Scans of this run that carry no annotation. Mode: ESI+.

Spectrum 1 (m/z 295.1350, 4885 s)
277.244	53;
267.269	6;
263.303	6;
259.203	8;
238.265	100;
237.195	11;
235.121	22;
196.217	26;
195.201	9;
183.213	6;
182.195	7;
165.188	7;
140.162	12;
139.155	7

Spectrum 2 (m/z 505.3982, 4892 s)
497.002	52;
489.309	12;
488.539	38;
487.509	100;
470.239	13;
462.910	12;
447.298	38;
445.294	41;
431.309	22;
420.033	18;
417.011	15;
391.283	13;
388.124	14;
365.150	15

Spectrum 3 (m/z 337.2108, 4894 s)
320.182	15;
319.248	100;
301.234	13;
295.242	16;
293.149	7;
279.124	20;
278.055	8;
277.141	32;
265.240	16;
253.049	14;
223.189	13;
179.047	18;
155.089	8;
97.131	8

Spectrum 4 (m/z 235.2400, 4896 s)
218.199	4;
217.116	6;
193.021	10;
178.167	22;
175.132	4;
153.110	3;
138.111	15;
136.044	3;
132.175	6;
118.100	100

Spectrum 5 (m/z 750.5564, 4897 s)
733.753	19;
732.668	60;
714.641	13;
707.560	100;
692.850	14;
691.659	19;
690.626	22;
666.315	13;
665.491	28;
626.800	24;
609.763	16;
390.463	38;
388.304	16;
387.026	18

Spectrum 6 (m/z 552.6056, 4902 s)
535.683	69;
534.673	100;
496.333	17;
494.217	7;
467.133	9;
313.282	17;
300.339	6;
297.307	15;
296.368	54

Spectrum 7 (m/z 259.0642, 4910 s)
242.161	18;
241.168	43;
240.189	19;
231.213	9;
229.127	24;
216.967	25;
203.182	18;
202.195	49;
200.122	26;
199.218	38;
189.173	12;
185.102	41;
162.062	100;
149.031	10

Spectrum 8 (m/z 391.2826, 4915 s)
373.435	3;
279.869	2;
279.113	100;
261.016	22;
166.982	19;
148.986	98;
113.085	39

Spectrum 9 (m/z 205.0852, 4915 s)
188.941	6;
188.039	27;
187.108	68;
171.062	10;
164.086	62;
163.064	93;
162.043	6;
149.030	100;
146.959	37;
145.156	9;
134.018	5;
122.064	11;
105.110	20;
104.125	25

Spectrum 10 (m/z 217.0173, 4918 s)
199.126	58;
198.162	17;
185.162	4;
176.042	37;
173.145	28;
158.976	6;
158.073	46;
157.198	100;
155.111	18;
154.070	6;
149.171	4;
134.969	5;
129.067	4;
114.143	6

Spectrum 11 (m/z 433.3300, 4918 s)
428.038	2;
363.021	3;
302.894	2;
239.000	4;
210.950	11;
208.952	10;
168.127	2;
154.120	4;
150.966	3;
149.023	6;
109.101	3;
106.944	3;
102.072	2;
98.984	100

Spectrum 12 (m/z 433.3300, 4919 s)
416.321	46;
415.434	90;
375.072	35;
373.318	27;
345.144	27;
322.928	85;
320.935	100;
307.276	25;
293.184	24;
289.177	79;
275.200	81;
269.103	20;
141.096	69;
127.087	58

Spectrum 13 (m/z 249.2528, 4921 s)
232.169	2;
192.138	4;
132.138	100;
118.122	36

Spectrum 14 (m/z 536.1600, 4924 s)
503.106	11;
476.869	36;
417.855	14;
415.035	58;
359.027	16;
344.976	11;
341.016	7;
299.061	100;
281.050	59;
239.094	6;
223.063	9;
221.084	8;
167.055	15;
149.044	40

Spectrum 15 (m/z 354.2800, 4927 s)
337.248	34;
336.397	8;
267.077	4;
175.087	65;
118.079	48;
103.063	100

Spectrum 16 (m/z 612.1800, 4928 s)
417.034	14;
402.981	8;
357.066	100;
356.069	34;
355.069	65;
301.058	11;
299.061	16;
287.005	13;
285.009	12;
281.051	8;
239.094	14;
223.080	9;
221.084	22;
149.044	14

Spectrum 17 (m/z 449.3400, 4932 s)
433.182	65;
432.343	56;
431.465	100;
430.860	15;
407.411	22;
391.150	34;
389.371	25;
363.996	17;
309.270	18;
291.204	31;
290.254	45;
289.289	17;
143.022	17;
141.153	17

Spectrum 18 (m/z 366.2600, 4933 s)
330.114	19;
286.342	21;
239.283	18;
227.044	26;
206.019	20;
196.053	18;
187.201	17;
175.110	17;
163.909	21;
154.120	100

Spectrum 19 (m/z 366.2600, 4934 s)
350.224	11;
349.363	36;
348.385	100;
344.951	12;
330.360	15;
309.132	28;
308.180	19;
306.183	32;
304.025	11;
303.140	10;
281.168	16;
280.143	15;
263.016	10;
154.182	10

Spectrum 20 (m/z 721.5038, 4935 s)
704.718	35;
703.699	53;
702.785	24;
681.204	14;
677.594	14;
662.984	15;
661.588	20;
660.782	14;
637.288	24;
636.242	16;
597.560	17;
595.584	100;
533.599	14;
479.489	13

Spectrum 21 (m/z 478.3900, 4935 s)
437.865	4;
419.851	100;
418.853	12;
360.838	65;
322.914	34;
304.904	17;
281.911	8;
263.901	18;
210.024	3;
179.036	6;
167.994	8;
107.967	3;
104.082	3;
95.085	3

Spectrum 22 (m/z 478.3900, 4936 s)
461.427	100;
460.380	72;
458.435	11;
443.438	13;
436.223	11;
434.212	13;
421.280	21;
420.246	35;
419.225	43;
418.018	22;
415.252	20;
394.151	34;
393.213	46;
360.688	16

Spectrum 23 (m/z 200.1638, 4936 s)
156.906	6;
140.126	100;
139.123	85;
106.907	6;
106.096	7;
104.883	5

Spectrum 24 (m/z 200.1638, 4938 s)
183.206	2;
182.158	7;
158.093	100;
157.054	2;
141.159	4;
140.104	35;
139.143	11;
124.113	2

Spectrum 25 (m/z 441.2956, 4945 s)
424.414	27;
423.511	100;
399.273	25;
385.333	9;
383.208	10;
381.422	63;
367.294	12;
357.305	21;
327.240	9;
315.250	13;
269.306	9;
259.048	9;
213.218	10;
185.177	26

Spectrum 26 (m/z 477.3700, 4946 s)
460.432	78;
459.513	100;
441.290	11;
433.258	13;
421.179	12;
419.504	27;
418.249	12;
417.239	28;
393.051	15;
392.225	14;
371.162	8;
359.154	11;
249.099	7;
211.080	8

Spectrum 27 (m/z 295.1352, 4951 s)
278.282	43;
277.300	59;
259.125	4;
253.207	8;
252.210	5;
238.212	100;
235.170	11;
220.188	7;
196.243	21;
195.149	11;
181.211	18;
180.164	13;
141.184	4;
140.078	10

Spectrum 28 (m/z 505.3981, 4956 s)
497.051	36;
488.460	23;
487.443	100;
474.065	8;
448.182	11;
447.204	19;
446.327	11;
445.322	38;
431.327	14;
420.948	24;
389.186	8;
373.198	9;
283.214	24;
281.128	11

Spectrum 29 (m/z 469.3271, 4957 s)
461.211	11;
452.373	68;
451.400	100;
427.433	21;
425.331	13;
411.184	19;
410.296	16;
409.253	65;
395.241	10;
385.291	41;
384.086	22;
329.190	58;
213.150	20;
171.074	10

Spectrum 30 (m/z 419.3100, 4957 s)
378.855	5;
360.838	100;
359.848	3;
359.048	6;
347.217	3;
263.901	3;
259.984	3;
233.817	3;
149.023	83;
140.104	6;
137.055	3;
133.016	3;
131.951	3;
92.963	3

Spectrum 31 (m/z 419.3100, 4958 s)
402.255	8;
401.394	21;
375.224	3;
361.325	4;
360.445	7;
359.154	11;
335.159	4;
334.184	5;
293.247	28;
289.243	2;
275.070	100;
149.029	11;
127.110	45;
85.115	12

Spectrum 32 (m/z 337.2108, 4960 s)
320.257	15;
319.294	100;
279.284	10;
277.274	28;
263.204	6;
252.996	13;
249.274	6;
238.291	11;
237.177	8;
235.121	5;
225.194	6;
193.202	11;
185.225	6;
179.079	17

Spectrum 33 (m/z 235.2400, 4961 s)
218.155	4;
217.093	7;
193.007	10;
178.187	23;
175.114	2;
138.074	18;
136.143	2;
132.072	6;
118.103	100

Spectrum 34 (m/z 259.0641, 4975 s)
242.167	34;
241.171	66;
240.219	11;
231.251	16;
230.216	10;
229.146	34;
217.127	19;
203.155	16;
200.142	18;
199.205	68;
198.223	29;
185.133	71;
175.098	18;
162.109	100

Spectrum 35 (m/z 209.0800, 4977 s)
191.947	7;
191.029	100;
181.196	2;
167.134	50;
151.183	4;
150.136	3;
149.016	82

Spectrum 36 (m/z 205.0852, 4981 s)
188.085	39;
187.136	20;
175.180	4;
164.013	29;
163.048	100;
162.066	9;
161.046	4;
149.004	82;
148.191	17;
146.864	18;
145.118	9;
122.982	4;
105.085	13;
104.133	16

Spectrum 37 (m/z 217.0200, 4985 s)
200.156	8;
199.157	36;
198.188	9;
185.168	7;
176.040	23;
175.127	14;
173.137	17;
162.203	5;
161.185	7;
158.097	18;
157.109	100;
155.950	15;
154.975	11;
115.105	8

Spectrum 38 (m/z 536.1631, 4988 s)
476.869	21;
417.856	19;
415.035	41;
359.028	14;
344.975	22;
341.016	7;
320.919	5;
299.061	100;
281.050	54;
239.094	6;
223.063	10;
221.084	9;
167.055	18;
149.044	48

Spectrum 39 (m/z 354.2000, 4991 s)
337.317	30;
295.298	2;
294.221	3;
175.109	62;
118.103	50;
103.088	100

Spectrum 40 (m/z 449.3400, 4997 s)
443.339	46;
259.952	50;
259.881	46;
259.023	47;
214.098	52;
179.027	100;
157.859	48;
153.073	43;
150.025	87;
149.024	61;
138.001	61;
123.116	73;
122.102	44;
102.992	46

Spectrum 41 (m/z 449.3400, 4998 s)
433.176	28;
432.352	22;
431.367	100;
403.345	11;
392.092	11;
391.222	25;
389.224	28;
364.891	11;
364.139	11;
309.205	10;
291.178	28;
290.173	27;
289.182	10;
142.102	13

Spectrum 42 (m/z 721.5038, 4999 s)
704.631	31;
703.775	100;
702.896	29;
678.052	21;
663.534	26;
662.382	30;
661.391	62;
645.786	36;
637.211	30;
634.444	26;
605.524	21;
595.335	69;
469.472	21;
184.127	37

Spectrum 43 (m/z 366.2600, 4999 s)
320.033	28;
313.757	32;
304.811	27;
281.114	39;
268.299	58;
260.021	37;
171.815	33;
161.057	27;
154.121	100;
144.908	27;
139.042	28;
136.891	30;
123.118	28;
102.957	39

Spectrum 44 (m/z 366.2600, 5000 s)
349.268	44;
348.364	100;
325.160	15;
324.291	9;
322.273	9;
309.256	23;
306.249	50;
304.299	19;
282.204	12;
281.270	21;
274.308	12;
254.271	12;
221.895	10;
154.079	17

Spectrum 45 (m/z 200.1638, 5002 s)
183.189	4;
182.195	7;
158.174	100;
141.171	4;
140.123	23;
101.085	2

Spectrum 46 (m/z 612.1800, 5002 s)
417.032	12;
402.980	10;
357.066	100;
356.069	40;
355.069	62;
301.057	14;
299.060	20;
287.006	19;
286.008	13;
285.008	28;
239.094	15;
223.080	11;
221.084	26;
149.045	22

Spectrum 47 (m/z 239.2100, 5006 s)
222.152	40;
221.186	100;
197.044	20;
196.108	35;
195.069	10;
182.164	48;
179.039	16;
167.173	16;
166.154	25;
164.147	11;
140.083	6;
139.125	21;
138.120	15;
124.097	19

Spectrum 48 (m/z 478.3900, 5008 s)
478.392	6;
437.863	4;
419.851	100;
418.853	8;
360.838	27;
322.914	34;
304.904	16;
287.077	2;
281.912	3;
263.903	3;
183.154	3;
179.034	3;
167.994	4;
107.966	3

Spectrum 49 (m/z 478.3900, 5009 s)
461.403	95;
460.455	100;
442.311	12;
436.520	19;
434.683	11;
421.216	25;
420.358	25;
419.021	39;
418.046	33;
406.327	10;
394.126	24;
393.276	40;
361.145	10;
179.106	10

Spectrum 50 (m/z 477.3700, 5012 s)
468.137	12;
460.309	54;
459.350	100;
435.299	6;
434.230	6;
433.172	11;
421.376	11;
420.220	9;
419.238	16;
418.148	17;
417.196	15;
393.052	15;
392.041	7;
362.364	8

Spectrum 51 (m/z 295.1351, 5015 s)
278.268	53;
277.273	81;
267.279	4;
249.182	5;
238.195	100;
237.099	13;
235.116	12;
220.256	5;
196.228	35;
195.234	11;
181.198	13;
180.169	9;
140.146	10;
138.100	5

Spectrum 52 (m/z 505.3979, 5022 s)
497.000	79;
488.318	43;
487.421	100;
475.348	16;
461.347	13;
447.258	27;
445.253	30;
421.086	24;
420.155	26;
377.445	13;
343.164	19;
332.371	12;
283.095	15;
281.079	20

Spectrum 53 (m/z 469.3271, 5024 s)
460.977	26;
452.367	57;
451.491	100;
433.351	14;
427.418	29;
411.947	15;
409.149	49;
385.240	36;
384.199	20;
351.384	17;
330.113	16;
329.203	67;
213.153	31;
157.136	13

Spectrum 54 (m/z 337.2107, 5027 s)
320.324	23;
319.307	100;
307.145	11;
301.220	12;
293.283	11;
280.232	11;
279.176	15;
277.216	39;
253.121	11;
249.183	12;
238.164	12;
220.816	10;
211.225	10;
179.128	11

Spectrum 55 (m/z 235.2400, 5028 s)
218.244	3;
217.151	5;
192.995	17;
178.159	20;
175.057	4;
153.174	3;
138.103	18;
135.996	3;
132.144	6;
118.123	100

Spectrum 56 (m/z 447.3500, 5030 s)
420.207	4;
361.023	16;
228.951	4;
224.235	4;
168.990	4;
164.017	4;
149.023	100;
116.982	3;
92.862	4

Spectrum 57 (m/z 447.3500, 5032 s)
431.153	32;
430.336	3;
429.509	8;
307.215	27;
289.101	100;
149.012	3;
141.130	61;
99.115	19;
85.109	19

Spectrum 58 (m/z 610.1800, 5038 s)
591.661	7;
418.993	10;
415.034	10;
400.983	9;
355.069	100;
353.397	5;
344.975	5;
299.061	23;
285.009	30;
281.050	11;
239.094	17;
221.084	24;
167.055	5;
149.044	17

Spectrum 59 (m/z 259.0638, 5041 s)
242.216	29;
241.191	90;
230.256	20;
229.170	30;
217.212	29;
215.212	21;
203.223	20;
200.183	22;
198.249	75;
187.189	15;
185.159	74;
175.218	18;
162.108	100;
129.172	16

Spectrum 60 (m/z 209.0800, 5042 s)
192.068	6;
190.995	100;
181.212	3;
167.965	4;
167.022	35;
166.149	3;
163.184	4;
152.126	13;
148.982	68;
123.156	2;
111.096	3

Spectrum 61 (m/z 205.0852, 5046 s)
201.074	4;
190.065	5;
188.055	26;
187.144	51;
164.009	44;
163.002	100;
159.055	5;
149.022	88;
146.938	13;
144.182	7;
135.069	8;
108.975	13;
107.104	5;
104.073	15

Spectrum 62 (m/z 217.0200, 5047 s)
200.077	13;
199.135	35;
176.034	29;
174.121	7;
173.122	24;
171.127	7;
158.016	30;
157.105	100;
156.087	16;
155.110	15;
147.024	7;
129.036	4;
114.143	4;
99.119	4

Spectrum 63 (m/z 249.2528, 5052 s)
192.138	4;
132.138	100;
118.122	37

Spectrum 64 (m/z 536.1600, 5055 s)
503.106	11;
476.869	30;
417.856	13;
415.035	53;
359.027	16;
344.976	11;
341.016	8;
299.061	100;
281.050	55;
239.094	6;
223.063	8;
221.084	9;
167.055	14;
149.044	38

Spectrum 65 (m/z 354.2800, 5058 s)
337.270	33;
294.192	3;
267.074	3;
175.104	61;
118.104	45;
103.084	100

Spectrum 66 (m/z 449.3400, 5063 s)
433.225	22;
432.382	28;
431.421	100;
413.462	8;
391.320	31;
390.279	8;
389.287	25;
377.436	8;
367.164	8;
364.991	16;
364.000	19;
291.328	16;
290.246	14;
142.180	18

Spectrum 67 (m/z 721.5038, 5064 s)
704.801	76;
703.741	69;
702.677	80;
678.913	24;
663.526	38;
660.778	24;
636.241	61;
597.615	28;
596.464	21;
595.506	100;
580.650	27;
574.721	23;
537.751	26;
469.322	21

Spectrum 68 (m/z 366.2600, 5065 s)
310.007	26;
294.707	21;
289.838	27;
285.737	22;
268.301	60;
250.983	24;
207.123	22;
154.120	100;
146.153	23;
140.859	19;
108.123	20;
107.966	27

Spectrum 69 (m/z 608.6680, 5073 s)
591.658	87;
590.757	100;
552.442	21;
296.339	23

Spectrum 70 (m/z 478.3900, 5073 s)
472.059	3;
420.855	3;
419.851	100;
418.855	7;
386.458	3;
379.019	3;
360.837	30;
322.914	29;
304.903	16;
263.901	6;
255.118	2;
179.036	4;
167.993	5;
107.967	5

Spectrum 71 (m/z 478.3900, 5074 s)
469.529	10;
461.308	86;
460.293	100;
443.351	14;
435.304	18;
421.246	10;
420.172	44;
419.122	21;
418.299	61;
392.411	12;
391.421	10;
360.913	31;
349.331	12;
332.144	10

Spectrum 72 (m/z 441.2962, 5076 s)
432.730	17;
424.297	38;
423.282	100;
405.286	21;
399.267	20;
397.316	14;
383.261	18;
381.408	55;
357.191	59;
356.151	14;
315.214	45;
269.274	15;
259.246	19;
185.075	41

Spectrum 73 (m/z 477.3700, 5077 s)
468.887	22;
460.331	92;
459.331	100;
441.371	17;
421.279	11;
420.214	14;
419.200	42;
418.048	19;
417.191	26;
403.250	15;
393.068	25;
392.052	17;
376.278	9;
267.099	8

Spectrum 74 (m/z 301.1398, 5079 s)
284.265	26;
283.285	100;
282.339	23;
274.304	9;
255.307	36;
248.204	18;
244.972	34;
243.181	10;
241.169	25;
218.192	8;
217.137	20;
200.917	14;
171.021	14;
140.179	17

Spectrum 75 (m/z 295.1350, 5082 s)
277.267	52;
238.245	100;
235.281	15;
195.235	5;
183.220	4;
182.157	4;
180.206	13;
178.223	6;
167.195	5;
165.180	6;
163.174	5;
149.182	4;
141.184	4;
138.150	7

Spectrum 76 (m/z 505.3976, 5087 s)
497.037	14;
488.420	15;
487.461	100;
470.266	6;
469.263	10;
463.346	9;
447.244	11;
445.420	15;
423.236	8;
421.019	16;
420.194	17;
343.152	6;
283.081	12;
211.092	6

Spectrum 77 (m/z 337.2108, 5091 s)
320.150	19;
319.287	100;
295.210	26;
294.243	9;
291.307	10;
280.056	9;
279.141	15;
277.225	47;
253.072	10;
252.168	8;
223.118	10;
183.178	7;
180.161	10;
179.073	8

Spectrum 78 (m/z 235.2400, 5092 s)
217.238	7;
193.175	12;
178.183	26;
175.103	5;
138.141	18;
136.127	5;
132.151	9;
118.122	100

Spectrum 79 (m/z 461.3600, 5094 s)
444.305	37;
443.372	65;
403.237	57;
401.232	41;
377.199	18;
375.897	20;
373.302	17;
321.236	35;
307.247	41;
303.255	48;
289.140	100;
155.122	33;
141.121	52;
85.057	22

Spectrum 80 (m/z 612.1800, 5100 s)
420.991	10;
417.032	14;
402.981	12;
357.066	100;
356.069	40;
355.069	63;
301.058	10;
299.061	19;
287.006	22;
286.009	12;
285.009	24;
239.094	19;
221.084	27;
149.044	24

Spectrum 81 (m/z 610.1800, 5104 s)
591.660	5;
418.994	7;
415.035	9;
400.983	9;
355.069	100;
353.396	5;
344.976	5;
299.061	20;
285.009	29;
281.050	11;
239.094	16;
221.084	27;
167.055	6;
149.044	15

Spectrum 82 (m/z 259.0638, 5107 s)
241.864	37;
241.036	98;
229.138	35;
222.138	9;
217.201	25;
216.150	24;
215.093	17;
202.162	37;
201.125	10;
200.213	15;
199.194	90;
185.171	100;
162.109	100;
146.084	11

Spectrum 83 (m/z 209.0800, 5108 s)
192.020	8;
190.991	100;
181.140	3;
167.991	3;
167.019	43;
163.208	2;
153.097	2;
152.055	15;
151.114	8;
150.042	4;
148.976	80;
113.063	2

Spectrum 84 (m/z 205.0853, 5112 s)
189.120	7;
188.240	11;
187.150	26;
164.066	23;
163.031	100;
161.186	16;
151.176	5;
149.006	76;
148.002	9;
146.971	27;
143.115	3;
107.126	3;
105.127	17;
104.132	18

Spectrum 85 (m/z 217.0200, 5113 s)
200.108	12;
199.172	66;
198.168	8;
176.063	32;
175.152	14;
174.146	6;
173.163	21;
159.022	13;
158.037	35;
157.111	100;
155.107	22;
141.114	10;
135.000	5;
115.082	14

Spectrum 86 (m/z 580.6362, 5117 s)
571.308	11;
564.464	10;
563.674	76;
562.734	100;
545.539	9;
522.545	14;
521.666	12;
520.521	17;
495.459	16;
493.490	8;
324.387	15;
302.269	10;
301.233	11;
268.305	8

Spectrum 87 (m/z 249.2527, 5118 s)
192.138	4;
132.138	100;
118.122	37

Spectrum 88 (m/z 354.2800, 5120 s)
337.232	33;
336.338	10;
294.198	3;
266.824	3;
175.042	66;
118.921	2;
118.057	52;
103.038	100

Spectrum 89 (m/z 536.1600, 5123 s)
476.869	13;
417.856	24;
415.035	30;
359.027	15;
358.843	7;
344.975	30;
320.918	7;
299.061	100;
281.050	55;
239.094	7;
223.063	10;
221.084	10;
167.055	20;
149.044	54

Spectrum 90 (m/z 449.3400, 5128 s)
366.381	65;
339.836	56;
320.802	55;
218.783	61;
179.028	100;
156.848	54;
143.056	50;
106.900	80

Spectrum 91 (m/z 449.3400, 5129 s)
433.278	80;
432.354	48;
431.361	100;
405.339	22;
392.382	25;
391.383	24;
390.256	12;
389.275	47;
365.119	14;
364.048	20;
309.236	20;
307.338	11;
291.288	18;
290.319	43

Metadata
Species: Homo sapiens
MS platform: LTQ Orbitrap Velos
Treatment: mock infection
Method: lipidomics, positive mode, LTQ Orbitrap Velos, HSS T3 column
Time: 48 h
Material: primary human airway epithelial cells
Extract: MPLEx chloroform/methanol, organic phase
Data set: Primary human airway epithelial cells lipidome response to an icMERS coronavirus
